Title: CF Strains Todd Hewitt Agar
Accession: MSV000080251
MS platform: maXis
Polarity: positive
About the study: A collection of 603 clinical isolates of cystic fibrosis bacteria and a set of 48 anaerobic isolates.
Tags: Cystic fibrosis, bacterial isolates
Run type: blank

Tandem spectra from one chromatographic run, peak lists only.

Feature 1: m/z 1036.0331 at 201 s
mz,intensity
115.0352,355
117.0422,110
152.9745,114
175.0347,121
211.0269,110
212.9749,134
222.1195,156
618.0598,107
722.4236,116
749.0325,107
762.7895,136
815.3166,110
824.6807,114
832.1876,150
848.8839,125
850.6861,143
874.9105,165
912.8890,118
943.9979,999
944.0896,114
944.9926,163
945.9865,118

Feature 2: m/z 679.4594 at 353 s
mz,intensity
119.0985,96
120.0789,67
150.0285,57
153.0163,55
166.9914,55
239.9772,70
313.0249,67
350.2657,83
386.7556,51
406.0850,63
452.4487,95
453.5191,93
462.2135,67
476.9253,67
497.1384,61
499.0240,57
510.9512,68
515.8699,50
517.9942,68
588.1550,105
619.4639,74
679.4576,999

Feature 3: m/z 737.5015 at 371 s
mz,intensity
110.0734,84
166.9837,104
167.0325,114
169.0199,112
170.0365,83
316.1735,109
339.9625,127
342.0513,81
385.2480,99
407.0349,106
427.7830,101
437.2004,104
467.3649,83
493.0248,86
497.8788,101
503.9876,78
566.5230,121
567.5266,94
620.3696,98
626.4946,111
647.0206,89
737.5043,999

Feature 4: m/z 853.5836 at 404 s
mz,intensity
101.0679,117
151.0091,101
174.1176,105
256.0989,121
298.0019,85
301.1156,156
303.9578,83
385.0455,133
390.2314,85
425.3201,89
488.1555,119
512.9352,101
551.5110,129
588.0784,113
626.3708,85
661.4514,83
681.0666,117
727.0317,119
789.9908,89
815.0900,85
851.6492,101
853.5821,999

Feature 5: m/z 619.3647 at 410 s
mz,intensity
120.0789,105
180.9937,156
241.0933,107
275.9744,156
302.0647,134
306.0266,103
312.9721,117
321.0453,117
340.9162,144
414.0150,93
424.9589,127
429.1739,154
436.8846,95
440.7782,81
440.8158,98
443.1520,149
455.9778,100
524.3704,147
539.9849,83
575.0242,103
609.7896,107
619.3629,999

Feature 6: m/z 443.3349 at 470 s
mz,intensity
115.0356,73
123.0818,76
163.1044,84
172.0591,55
226.8879,86
233.1285,51
244.9856,79
263.0065,76
273.1908,93
297.0653,71
314.8492,81
341.2023,98
360.1940,51
369.3591,101
377.9473,101
399.2396,61
417.9597,86
441.2205,48
441.7928,69
443.3314,999

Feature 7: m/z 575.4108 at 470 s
mz,intensity
98.9762,113
130.0816,132
135.9669,137
157.0158,195
176.0296,108
177.0677,123
208.9498,104
244.8674,118
249.1256,123
249.1727,137
251.1283,106
251.8534,123
278.8748,104
337.1021,104
366.3205,113
393.1737,130
424.2787,137
464.9568,125
497.9984,104
546.5594,111
565.9835,164
575.4123,999

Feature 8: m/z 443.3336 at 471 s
mz,intensity
80.9559,111
109.0994,47
132.1051,69
152.1028,55
163.1501,88
195.0983,50
213.2040,75
228.0123,57
238.8944,63
239.0726,57
246.1507,63
278.8848,57
302.9913,40
309.1994,55
373.4547,56
400.9933,66
437.2212,36
439.3353,36
443.3356,999

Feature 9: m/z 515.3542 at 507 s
mz,intensity
93.0898,124
131.0016,100
136.9353,108
164.9223,126
169.9847,106
170.9840,106
182.0892,106
185.8912,116
199.0135,126
199.0528,126
215.1271,112
224.1179,138
228.2346,99
279.0941,110
284.2688,108
303.1091,102
327.0968,97
363.1645,97
449.1651,89
512.5343,100
513.5180,185
515.3511,999

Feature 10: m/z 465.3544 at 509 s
mz,intensity
84.0799,79
149.9701,45
171.1400,76
192.9165,94
279.9183,52
327.9674,83
340.6703,65
353.2323,77
354.2366,65
363.2340,42
460.8299,76
465.3553,999

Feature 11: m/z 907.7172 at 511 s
mz,intensity
181.9525,111
309.0074,97
338.0814,115
339.2880,123
359.9757,83
382.1720,123
444.9746,89
451.2911,99
452.8423,83
455.7956,125
465.3528,999
466.3611,212
466.4503,113
580.5627,115
635.8392,107
649.9977,97
666.3376,117
681.5096,95
711.5597,105
769.5628,103
782.5490,107
813.4541,87

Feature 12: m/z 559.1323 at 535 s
mz,intensity
181.0500,91
223.1430,115
295.2219,95
301.0536,99
302.1169,124
316.1385,99
327.1402,117
338.9594,161
347.9187,91
355.0706,130
357.0587,93
357.1386,103
392.7645,99
418.0336,89
443.1609,113
449.1148,105
517.2168,93
525.9882,117
532.8629,105
537.1022,93
557.2173,95
559.1333,999

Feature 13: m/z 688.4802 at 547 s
mz,intensity
117.0897,145
159.1327,120
175.1301,203
186.1214,124
187.1262,178
204.1500,129
215.1414,118
233.9821,145
250.1684,120
347.7993,112
421.0255,110
435.2736,118
446.2748,114
448.2928,116
549.4908,263
551.5005,999
577.5107,155
587.4315,112
600.7998,118
656.2303,112
685.4052,112
686.4945,168

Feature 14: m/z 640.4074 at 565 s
mz,intensity
87.0430,395
115.0726,133
131.8472,187
133.0873,133
138.9058,129
145.0896,145
166.1244,153
187.9133,136
197.1140,189
200.1206,129
203.1263,325
204.1243,133
259.1653,133
284.8156,141
300.8080,129
301.7990,133
302.1963,145
322.7719,141
366.9567,153
383.2960,143
509.4519,160
640.4095,999

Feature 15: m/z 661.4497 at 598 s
mz,intensity
114.0506,257
136.0550,245
157.0981,236
157.1144,220
175.1341,249
177.1233,228
181.9631,224
190.9034,220
208.9154,228
215.1648,232
221.1605,216
235.1576,228
284.8019,232
295.1157,281
304.9982,290
412.2856,245
504.3001,216
566.8733,216
607.3915,224
608.3963,257
659.4975,408
661.4451,999

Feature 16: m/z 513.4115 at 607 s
mz,intensity
84.0343,119
85.1019,141
115.0761,124
208.8923,128
212.1024,141
226.8700,124
228.2554,117
230.9725,109
256.2654,280
280.8669,248
283.2637,345
284.2717,128
298.0941,122
318.7874,130
371.1706,248
406.7901,124
410.0322,111
426.8049,117
469.3136,119
469.3997,115
510.8521,156
513.4117,999

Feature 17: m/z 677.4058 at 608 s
mz,intensity
165.0371,133
175.1330,137
176.0296,147
176.0723,142
184.8852,121
266.8440,140
284.6877,163
284.8075,130
284.8297,133
291.1912,133
351.7404,142
359.3231,140
383.3345,166
399.2397,130
419.2573,135
565.4871,118
573.3663,130
577.5294,258
584.4821,125
607.4059,156
631.3901,147
677.4119,999

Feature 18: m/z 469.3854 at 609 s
mz,intensity
80.9469,109
162.0144,82
184.8894,82
199.1311,80
205.1168,78
266.9932,82
285.1774,105
286.8382,95
296.9247,84
326.8735,87
333.8904,101
336.8063,119
336.9194,70
375.2428,60
385.2163,66
391.2837,84
417.2567,52
466.3550,93
466.4261,52
467.5277,70
467.8845,60
469.3850,999

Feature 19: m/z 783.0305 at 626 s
mz,intensity
87.0434,999
90.9748,374
145.0869,390
197.1223,369
200.1214,961
200.9503,363
203.1295,545
204.1296,326
217.1874,342
233.1748,844
258.1610,721
261.1636,507
262.1690,609
316.2012,369
319.2134,326
320.2087,320
331.2297,353
341.1944,486
373.1089,374
574.9499,320
619.4191,369
781.4974,369

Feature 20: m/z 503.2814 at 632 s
mz,intensity
157.8890,130
158.9699,94
162.0475,66
184.8913,193
189.0786,111
205.1313,111
216.9298,88
236.9260,73
252.8768,106
284.8095,66
313.1867,68
341.1879,87
344.7627,97
360.1717,104
399.0374,94
399.2305,92
413.2469,94
445.3225,92
457.2773,286
458.2736,78
501.3752,88
503.2806,999

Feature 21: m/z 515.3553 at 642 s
mz,intensity
90.9807,128
151.1094,146
158.9627,124
162.0554,202
176.0617,148
233.9980,141
256.2624,298
256.8729,122
284.2660,257
284.8126,111
285.2690,135
318.9870,118
355.0015,111
407.8624,128
408.7889,183
413.2517,131
469.3085,135
495.3238,111
512.5220,133
513.4063,122
513.4492,113
515.3551,999

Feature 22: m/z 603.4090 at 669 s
mz,intensity
80.9489,195
101.0600,184
133.0805,181
157.0834,175
162.0476,405
175.0318,413
210.0551,198
242.0020,198
245.0795,207
249.9332,192
271.0250,241
284.8091,256
329.1426,175
342.7876,192
366.2528,218
410.3672,181
476.3127,181
557.4976,184
600.4634,181
601.4690,227
601.5299,198
603.4056,999

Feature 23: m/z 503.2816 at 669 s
mz,intensity
100.1169,100
106.9694,94
135.0069,98
175.0327,183
176.0672,111
177.0681,109
179.1055,109
200.0669,118
220.2071,92
232.8955,137
241.1030,163
249.1828,144
315.1852,94
326.8709,96
337.1504,100
357.1807,122
399.2451,103
438.1953,92
457.2726,185
458.2781,103
501.3507,102
503.2823,999

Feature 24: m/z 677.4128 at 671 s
mz,intensity
87.0423,102
140.9706,95
144.8752,112
158.9606,91
162.0511,110
176.0549,117
176.0880,114
200.9563,128
221.9716,122
252.8707,116
266.9159,95
312.8424,98
318.9441,93
338.0962,114
353.7945,97
469.2971,109
479.1063,104
482.5369,104
551.3159,119
675.4380,221
675.5452,102
677.4077,999

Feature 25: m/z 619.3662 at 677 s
mz,intensity
124.0942,187
132.1030,125
158.9686,173
162.0541,127
176.0639,134
206.8920,134
216.9271,239
266.1661,125
278.9449,137
314.9520,130
339.3401,139
343.2476,146
352.7894,132
380.9335,121
432.2976,134
573.3481,248
583.1140,132
616.5801,257
617.3914,193
617.5413,139
617.5829,162
619.3675,999

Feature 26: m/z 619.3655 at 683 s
mz,intensity
90.9832,128
111.0161,149
148.8500,124
148.9325,124
162.0509,194
176.0736,120
178.0135,143
208.9185,143
218.9196,175
291.8773,155
296.9048,196
338.3291,173
386.9358,143
532.3766,133
612.3455,122
614.3887,130
615.6310,126
616.5809,188
616.7148,128
617.5090,126
617.5785,241
619.3666,999

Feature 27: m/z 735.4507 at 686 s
mz,intensity
87.0383,175
175.0312,140
184.0713,145
276.1160,145
286.0575,148
288.1863,135
288.2099,130
291.9478,138
322.8710,130
342.7717,145
360.9272,133
364.9782,133
401.2874,130
415.2245,145
432.0277,165
437.9857,263
450.9775,168
482.2560,155
719.7903,133
733.4845,278
733.8638,143
735.4482,999

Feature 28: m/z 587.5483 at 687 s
mz,intensity
117.0852,66
130.1611,87
148.0386,80
158.9666,70
216.9238,66
226.9553,71
227.9554,75
250.9711,75
290.9642,67
291.9722,72
314.8741,73
323.9370,76
337.9460,68
359.0709,68
396.9712,80
511.1131,72
515.5676,67
559.9043,75
565.3741,78
585.3334,78
585.5466,70
587.5486,999

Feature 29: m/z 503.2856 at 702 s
mz,intensity
134.0160,102
160.9722,96
162.0481,208
162.9958,139
217.1125,100
227.0211,104
232.9782,104
243.9427,108
265.9533,114
332.9960,143
377.0806,133
385.1916,118
397.1040,96
399.2478,217
437.1891,116
457.2851,96
463.1825,120
500.7868,96
501.3401,106
501.3948,114
501.5567,114
503.2851,999

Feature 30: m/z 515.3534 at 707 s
mz,intensity
88.0744,110
102.0975,135
162.0475,102
166.9398,104
170.9629,107
188.0737,113
213.2676,123
218.9162,117
226.9805,123
256.2615,176
257.2635,182
283.2582,164
284.2632,213
285.8256,110
363.0516,143
381.8409,113
410.8856,127
448.9747,141
472.3325,156
512.4987,166
513.5112,152
515.3561,999

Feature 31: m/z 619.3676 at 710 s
mz,intensity
107.9648,117
132.9934,162
135.0000,133
175.0266,146
176.0697,135
187.0316,117
216.9221,183
260.0464,117
260.9319,119
271.1353,128
317.1966,123
324.8793,117
365.9715,133
384.0675,114
384.1143,119
409.2688,123
471.2893,135
481.9785,171
617.2704,126
617.4108,215
617.6000,210
619.3653,999

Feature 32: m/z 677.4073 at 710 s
mz,intensity
80.9472,155
104.0069,196
169.9695,134
175.0316,138
177.8944,136
189.0953,173
204.8927,134
216.9218,204
226.9524,157
247.0316,136
258.1042,132
288.9540,145
314.0921,128
357.1455,128
383.1526,134
418.9857,134
426.9621,130
495.2664,169
511.8604,130
542.8818,138
631.4111,163
677.4061,999

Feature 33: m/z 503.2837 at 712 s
mz,intensity
90.9732,157
140.9565,148
150.9971,140
162.0467,111
162.9963,126
230.9840,102
232.9790,118
233.0746,148
253.8836,102
299.0155,135
300.1992,120
323.9556,111
338.2720,137
340.8766,107
354.2774,120
359.1922,116
370.1744,122
399.2474,105
457.2798,279
457.9932,124
500.3671,109
503.2797,999

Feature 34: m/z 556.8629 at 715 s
mz,intensity
148.9862,394
151.0338,416
176.0708,408
190.9672,401
216.9243,839
218.9247,685
226.9541,496
227.9590,408
242.2808,452
258.9291,408
267.0625,467
285.8135,416
302.8297,460
323.9093,452
327.2020,999
337.3990,474
344.8227,379
356.1960,379
419.3035,408
429.0146,387
518.9871,401
553.8463,627

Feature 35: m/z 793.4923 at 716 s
mz,intensity
90.9770,132
99.0824,141
117.0910,135
130.1660,155
135.0054,258
158.9628,178
163.0008,124
210.0582,130
216.9239,225
218.9170,174
225.0091,116
226.9525,159
232.2408,118
286.9807,110
343.2371,130
412.9974,139
490.9538,108
533.2034,112
568.4473,112
572.8303,122
597.0219,134
793.4920,999

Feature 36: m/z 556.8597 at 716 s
mz,intensity
90.9789,260
175.0302,303
176.0645,363
177.1185,277
200.9510,281
204.0627,246
206.9381,246
216.9204,385
218.9195,540
226.9568,999
235.1582,229
270.9980,251
283.1746,255
286.9942,281
303.9052,260
385.7682,251
388.8824,246
391.2656,294
393.8888,298
553.3389,506
554.3696,307
554.8600,277

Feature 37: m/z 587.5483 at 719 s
mz,intensity
80.9527,112
87.0406,131
91.9829,94
130.1615,92
135.0071,101
158.9637,102
176.0694,97
184.8849,104
190.9810,94
216.9255,112
217.0506,102
222.9802,114
233.0809,107
238.8400,106
244.9617,99
244.9990,101
249.0859,116
416.9745,130
419.0880,131
450.9630,97
501.0305,138
587.5499,999

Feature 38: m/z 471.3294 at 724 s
mz,intensity
90.9782,196
117.9560,135
121.1031,151
140.9707,148
162.0504,135
163.0845,122
176.0634,228
184.8955,130
198.9999,117
200.9593,151
221.9748,135
244.1221,140
251.1543,117
265.0681,138
268.8456,183
292.8770,119
354.8464,125
425.2961,159
455.2321,119
469.3235,233
469.3938,159
471.3287,999

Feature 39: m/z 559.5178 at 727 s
mz,intensity
90.9776,100
107.9646,111
115.0762,98
120.0028,118
135.0160,102
160.0320,104
162.0147,118
162.0511,118
218.9131,107
222.9707,109
226.9572,181
243.0823,114
253.9592,88
254.1652,100
278.9183,98
298.0293,165
325.3054,102
399.2362,102
421.1894,91
447.3134,102
457.2804,102
559.5131,999

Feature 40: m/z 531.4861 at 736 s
mz,intensity
90.9770,238
120.9806,150
135.0832,98
158.0242,104
158.9635,221
162.0543,159
175.0319,115
184.8859,200
190.9698,136
200.9501,165
226.9497,171
230.0134,102
268.9948,121
283.8170,125
315.2629,102
349.1920,108
357.2432,138
429.2778,142
431.2158,119
506.8848,111
529.2994,136
531.4836,999

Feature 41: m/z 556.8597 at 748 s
mz,intensity
118.0599,295
120.0750,340
158.9780,312
205.1150,392
216.9223,386
218.9291,324
226.9517,999
239.1535,346
272.9686,409
285.8204,335
294.9359,329
296.0122,312
352.8052,358
373.0107,352
404.9664,335
418.9945,301
476.7737,352
498.1114,301
553.3495,363
553.8406,397
553.9202,318
554.3718,358

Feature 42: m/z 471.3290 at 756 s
mz,intensity
128.9528,115
134.0179,119
140.9565,102
175.0345,132
176.0644,265
196.8688,98
200.9593,138
202.8972,94
209.0797,90
214.1751,138
217.0855,90
270.8604,134
270.9946,90
303.0578,148
341.2144,119
400.9944,115
401.2213,92
426.2723,115
433.8618,94
469.3105,127
469.3893,98
471.3332,999

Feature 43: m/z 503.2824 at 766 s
mz,intensity
132.1006,95
162.0505,103
163.0335,93
174.9369,89
175.0356,112
176.0671,151
184.8901,100
216.0202,98
226.9494,101
231.0513,93
232.9771,100
241.1057,124
260.9508,95
283.1538,108
311.0059,101
387.2133,95
437.2108,95
449.3126,95
457.2759,163
458.2832,175
501.3596,124
503.2799,999

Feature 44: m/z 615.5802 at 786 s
mz,intensity
87.0406,60
107.9669,52
158.9640,101
159.0380,48
161.0222,50
168.8931,54
175.0320,50
176.0645,99
208.9534,54
218.9201,55
226.9502,117
242.2849,52
252.9628,47
270.9751,52
309.9838,51
314.9738,63
372.8188,46
415.2913,49
425.1282,52
497.5654,47
573.0160,50
615.5795,999

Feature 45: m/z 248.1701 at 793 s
mz,intensity
59.9934,61
80.0498,72
102.0916,61
106.0562,52
107.0622,218
121.0721,66
123.0113,61
124.0871,999
125.0914,310
125.1281,52
126.0883,55
132.8900,57
148.0843,284
149.0911,65
160.0847,55
165.1123,135
166.1089,96
176.1616,73
182.8948,52
189.1125,68
191.1232,71
206.1404,139

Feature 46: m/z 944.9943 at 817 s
mz,intensity
90.9787,350
177.0096,339
214.9522,333
233.1500,431
310.7780,413
391.0562,494
585.4055,511
642.0245,528
722.3701,505
727.3100,333
731.9387,385
739.7253,413
767.5454,362
769.8879,344
770.4009,367
771.3613,379
788.3986,362
792.7248,431
877.5837,390
890.2610,362
922.2103,350
944.9938,999

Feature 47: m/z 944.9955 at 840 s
mz,intensity
287.9745,410
288.2613,294
393.0205,495
448.3651,449
595.3608,186
647.7142,294
678.7776,201
698.4803,557
700.1993,403
714.5325,201
733.2789,333
743.4069,263
744.8114,434
747.7656,403
812.7590,302
817.7027,287
817.7880,325
859.6855,294
917.0505,248
944.9893,999
